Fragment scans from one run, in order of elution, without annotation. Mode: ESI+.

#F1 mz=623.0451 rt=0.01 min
(269.9372, 0.06) (289.9427, 0.05) (331.9516, 0.06) (351.9594, 0.07) (393.9702, 0.18) (413.9771, 0.10) (415.9735, 0.14) (455.9886, 0.20) (457.9846, 0.07) (475.9933, 0.21) (477.9894, 0.40) (540.0063, 1.00) (541.0078, 0.13) (558.0181, 0.36)

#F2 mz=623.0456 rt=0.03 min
(289.9425, 0.05) (331.9526, 0.07) (351.9585, 0.06) (393.9696, 0.17) (413.9784, 0.10) (415.9734, 0.12) (455.9875, 0.16) (457.9838, 0.05) (475.9935, 0.19) (477.9894, 0.38) (540.0070, 1.00) (541.0095, 0.13) (558.0162, 0.32)

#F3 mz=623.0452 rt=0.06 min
(289.9446, 0.06) (331.9534, 0.08) (351.9590, 0.06) (393.9709, 0.19) (413.9768, 0.11) (415.9712, 0.12) (455.9883, 0.17) (457.9847, 0.07) (475.9926, 0.19) (477.9897, 0.36) (540.0065, 1.00) (541.0114, 0.12) (558.0162, 0.33)

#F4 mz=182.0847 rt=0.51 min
(65.0374, 0.03) (77.0382, 0.27) (78.0426, 0.03) (91.0537, 1.00) (92.0573, 0.06) (94.0414, 0.03) (95.0491, 0.24) (103.0551, 0.04) (105.0446, 0.14) (107.0491, 0.26) (115.0541, 0.04) (117.0595, 0.03) (118.0633, 0.05) (119.0493, 0.25) (123.0432, 0.16) (136.0750, 0.06)

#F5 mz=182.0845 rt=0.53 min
(56.9419, 0.02) (65.0384, 0.02) (77.0382, 0.22) (91.0540, 1.00) (92.0582, 0.05) (94.0405, 0.04) (95.0489, 0.29) (97.9686, 0.03) (103.0545, 0.02) (105.0438, 0.13) (107.0492, 0.28) (109.0641, 0.02) (117.0567, 0.03) (118.0640, 0.04) (119.0495, 0.18) (120.0528, 0.02) (123.0437, 0.10) (136.0758, 0.07)

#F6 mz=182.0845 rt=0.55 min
(65.0388, 0.07) (72.9381, 0.04) (77.0380, 0.21) (91.0537, 1.00) (92.0575, 0.04) (95.0491, 0.28) (97.9671, 0.03) (105.0447, 0.10) (107.0476, 0.25) (117.0561, 0.03) (118.0646, 0.03) (119.0498, 0.20) (123.0433, 0.05) (136.0759, 0.04)

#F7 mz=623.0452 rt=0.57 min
(289.9434, 0.05) (331.9541, 0.10) (351.9603, 0.08) (393.9702, 0.16) (413.9759, 0.11) (415.9724, 0.14) (455.9880, 0.17) (457.9872, 0.05) (475.9925, 0.19) (477.9890, 0.34) (540.0056, 1.00) (541.0071, 0.10) (558.0168, 0.31) (559.0190, 0.05)

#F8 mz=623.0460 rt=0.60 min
(289.9436, 0.05) (331.9541, 0.08) (351.9620, 0.06) (393.9714, 0.17) (413.9759, 0.11) (415.9736, 0.12) (455.9859, 0.16) (475.9940, 0.19) (477.9883, 0.38) (540.0062, 1.00) (541.0107, 0.14) (558.0164, 0.30)

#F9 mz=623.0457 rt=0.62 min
(289.9443, 0.05) (331.9536, 0.07) (351.9584, 0.04) (353.9549, 0.04) (393.9702, 0.15) (395.9674, 0.04) (413.9764, 0.14) (415.9730, 0.13) (455.9863, 0.17) (457.9823, 0.04) (475.9931, 0.23) (477.9904, 0.32) (540.0063, 1.00) (541.0079, 0.09) (558.0159, 0.29)

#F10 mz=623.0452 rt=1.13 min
(331.9539, 0.07) (351.9593, 0.06) (393.9713, 0.18) (395.9680, 0.04) (413.9764, 0.09) (415.9711, 0.14) (455.9885, 0.15) (457.9831, 0.04) (475.9926, 0.18) (477.9886, 0.35) (540.0062, 1.00) (541.0093, 0.12) (558.0162, 0.24)

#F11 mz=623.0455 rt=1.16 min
(289.9431, 0.06) (291.9360, 0.05) (331.9525, 0.09) (351.9609, 0.06) (353.9543, 0.05) (393.9707, 0.18) (413.9772, 0.15) (415.9724, 0.10) (455.9881, 0.19) (457.9841, 0.05) (475.9919, 0.20) (477.9906, 0.38) (540.0073, 1.00) (541.0113, 0.11) (558.0188, 0.33)

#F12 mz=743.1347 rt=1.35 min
(103.0535, 0.02) (105.0707, 0.28) (122.0958, 0.23) (622.0287, 1.00) (623.0308, 0.15) (624.0379, 0.06)

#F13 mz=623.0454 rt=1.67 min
(289.9445, 0.05) (331.9526, 0.07) (351.9601, 0.06) (393.9725, 0.17) (413.9756, 0.13) (415.9737, 0.15) (455.9880, 0.16) (457.9842, 0.06) (475.9956, 0.21) (477.9896, 0.41) (540.0062, 1.00) (541.0098, 0.10) (558.0170, 0.30) (602.0242, 0.04)

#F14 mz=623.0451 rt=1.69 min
(289.9439, 0.06) (331.9529, 0.09) (351.9611, 0.08) (353.9575, 0.05) (393.9715, 0.22) (413.9772, 0.12) (415.9747, 0.12) (455.9881, 0.17) (457.9826, 0.08) (475.9945, 0.20) (477.9899, 0.41) (478.9852, 0.05) (540.0063, 1.00) (541.0066, 0.13) (558.0151, 0.34)

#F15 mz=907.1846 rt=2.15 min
(286.1427, 1.00) (287.1501, 0.16) (288.1488, 0.11) (644.0066, 0.05)

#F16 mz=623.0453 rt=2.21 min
(331.9556, 0.07) (351.9601, 0.06) (353.9573, 0.04) (393.9723, 0.17) (413.9757, 0.11) (415.9721, 0.13) (455.9898, 0.16) (475.9956, 0.19) (477.9889, 0.37) (540.0057, 1.00) (541.0085, 0.09) (558.0159, 0.30)

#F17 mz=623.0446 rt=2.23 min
(289.9429, 0.06) (331.9521, 0.08) (351.9609, 0.08) (353.9561, 0.04) (393.9704, 0.18) (413.9764, 0.11) (415.9724, 0.11) (455.9878, 0.18) (457.9859, 0.06) (475.9943, 0.21) (477.9903, 0.35) (478.9860, 0.04) (540.0063, 1.00) (541.0078, 0.10) (558.0168, 0.30)

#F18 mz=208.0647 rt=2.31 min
(84.9583, 0.05) (116.0495, 0.10) (144.0434, 0.60) (145.0490, 0.05) (148.0372, 0.07) (160.9090, 0.03) (162.0538, 1.00) (163.0566, 0.05)

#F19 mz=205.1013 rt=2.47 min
(77.0370, 0.03) (89.0375, 0.04) (91.0540, 0.37) (92.0580, 0.04) (115.0540, 0.45) (116.0588, 0.05) (117.0575, 0.43) (118.0649, 1.00) (119.0694, 0.04) (120.0785, 0.03) (128.0482, 0.03) (130.0644, 0.19) (131.0733, 0.05) (132.0805, 0.26) (142.0643, 0.29) (143.0719, 0.70) (144.0807, 0.17) (146.0597, 0.33) (155.0614, 0.09) (170.0587, 0.11) (176.0717, 0.05) (177.0728, 0.03)

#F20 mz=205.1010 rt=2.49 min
(84.0791, 0.09) (89.0408, 0.07) (91.0527, 0.34) (92.0596, 0.08) (104.0499, 0.07) (115.0534, 0.63) (116.0574, 0.18) (117.0564, 0.66) (118.0648, 1.00) (119.0679, 0.09) (130.0647, 0.22) (131.0695, 0.08) (132.0800, 0.20) (133.0523, 0.10) (142.0639, 0.31) (143.0722, 0.57) (144.0778, 0.20) (146.0584, 0.24) (147.0694, 0.08) (155.0585, 0.06) (170.0575, 0.10) (176.0764, 0.05)

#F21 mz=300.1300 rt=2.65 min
(84.0798, 0.12) (85.0646, 0.07) (123.0434, 0.29) (136.0619, 1.00) (137.0570, 0.10) (139.0069, 0.09) (143.0499, 0.10) (152.0616, 0.23) (161.0595, 0.08) (167.0851, 0.21) (177.0714, 0.10) (178.0836, 0.27) (179.0870, 0.10) (195.0797, 0.34) (205.0635, 0.20) (211.0737, 0.13) (223.0774, 0.35) (239.0709, 0.07) (241.0809, 0.08) (251.0699, 0.36) (252.0720, 0.07) (269.0768, 0.08)

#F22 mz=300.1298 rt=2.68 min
(91.0541, 0.05) (115.0528, 0.05) (119.0342, 0.04) (123.0438, 0.18) (136.0607, 0.21) (137.0602, 0.07) (167.0850, 0.09) (178.0908, 0.05) (195.0801, 0.13) (196.0836, 0.06) (199.0768, 0.10) (201.0948, 0.05) (205.0670, 0.06) (213.0959, 0.05) (223.0777, 0.12) (224.0759, 0.05) (251.0718, 0.09) (252.0758, 0.07) (266.0740, 0.05) (284.0914, 1.00) (285.0977, 0.40) (286.0994, 0.06)

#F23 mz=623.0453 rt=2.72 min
(289.9445, 0.07) (331.9537, 0.08) (351.9620, 0.05) (393.9712, 0.19) (413.9762, 0.08) (415.9727, 0.13) (455.9835, 0.16) (457.9845, 0.06) (475.9939, 0.17) (477.9899, 0.31) (478.9858, 0.04) (540.0054, 1.00) (541.0061, 0.10) (558.0171, 0.31)

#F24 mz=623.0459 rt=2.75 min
(289.9453, 0.06) (331.9531, 0.07) (351.9626, 0.07) (353.9551, 0.05) (393.9700, 0.21) (413.9744, 0.11) (415.9741, 0.15) (455.9881, 0.21) (457.9840, 0.05) (475.9945, 0.24) (477.9890, 0.39) (478.9822, 0.06) (540.0054, 1.00) (541.0063, 0.14) (558.0155, 0.34)

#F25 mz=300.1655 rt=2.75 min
(137.0573, 0.33) (155.0859, 0.68) (156.0569, 0.28) (161.0581, 0.39) (165.0705, 0.71) (170.0714, 0.30) (171.0802, 0.45) (181.0655, 0.39) (183.0800, 0.72) (184.0842, 0.30) (187.0759, 0.34) (190.0733, 0.27) (194.0715, 0.37) (199.0767, 0.85) (200.0814, 0.30) (210.0670, 0.44) (213.0910, 0.35) (215.1059, 1.00) (223.0770, 0.36) (225.0909, 0.72) (226.0952, 0.32) (243.1017, 0.80)

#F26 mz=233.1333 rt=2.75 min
(74.0606, 0.05) (77.0381, 0.06) (102.0538, 0.55) (117.0683, 0.21) (118.0651, 1.00) (119.0701, 0.08) (128.0624, 0.06) (130.0656, 0.18) (142.0646, 0.10) (143.0743, 0.24) (144.0779, 0.31) (145.0847, 0.07) (146.0607, 0.41) (158.9202, 0.05) (170.0571, 0.09) (188.0692, 0.08) (233.1368, 0.05)

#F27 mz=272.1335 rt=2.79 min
(77.0386, 0.08) (79.0541, 0.03) (91.0546, 0.04) (105.0439, 0.03) (107.0486, 1.00) (108.0525, 0.06) (115.0534, 0.21) (116.0571, 0.03) (121.0660, 0.03) (123.0436, 0.09) (143.0489, 0.16) (144.0529, 0.03) (145.0643, 0.07) (155.0594, 0.03) (161.0587, 0.13) (190.0754, 0.03) (191.0866, 0.03) (194.0728, 0.08) (209.0949, 0.06) (237.0892, 0.03) (240.0769, 0.03) (255.0995, 0.03)

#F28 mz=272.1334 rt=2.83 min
(77.0379, 0.05) (79.0547, 0.02) (91.0537, 0.03) (103.0548, 0.03) (105.0435, 0.03) (107.0489, 1.00) (108.0520, 0.06) (115.0538, 0.15) (116.0592, 0.05) (123.0440, 0.12) (143.0488, 0.21) (145.0650, 0.05) (161.0596, 0.12) (166.0772, 0.04) (191.0821, 0.03) (194.0724, 0.14) (209.0960, 0.08) (237.0916, 0.03)

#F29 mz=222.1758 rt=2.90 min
(80.0491, 0.09) (95.0594, 0.06) (118.0656, 0.11) (119.0477, 0.06) (119.0720, 0.19) (120.0803, 0.18) (121.0747, 0.13) (122.0826, 0.11) (135.0657, 0.06) (147.0669, 0.22) (148.0745, 0.27) (149.0833, 0.11) (160.0733, 0.06) (163.1196, 0.11) (175.0610, 0.08) (176.0710, 0.11) (177.0563, 0.19) (188.0682, 0.11) (204.0668, 0.16) (205.0736, 1.00) (206.0791, 0.11) (220.0931, 0.18)

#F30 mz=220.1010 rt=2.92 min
(91.0530, 0.08) (104.0511, 0.07) (117.0574, 0.14) (118.0642, 0.27) (119.0728, 0.24) (120.0788, 0.15) (121.0872, 0.07) (131.0486, 0.06) (145.0526, 0.06) (146.0601, 0.09) (147.0445, 0.09) (147.0674, 0.46) (148.0747, 0.41) (174.0294, 0.07) (175.0612, 0.10) (176.0689, 0.14) (177.0544, 0.17) (188.0434, 0.06) (203.0581, 0.12) (204.0654, 0.13) (205.0728, 1.00) (206.0752, 0.09)

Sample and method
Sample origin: Homo sapiens
Acquired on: maXis
Preparation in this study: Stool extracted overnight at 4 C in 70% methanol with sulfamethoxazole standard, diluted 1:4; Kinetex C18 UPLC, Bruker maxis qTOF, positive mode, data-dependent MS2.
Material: feces
Clinical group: Crohn's disease
Study: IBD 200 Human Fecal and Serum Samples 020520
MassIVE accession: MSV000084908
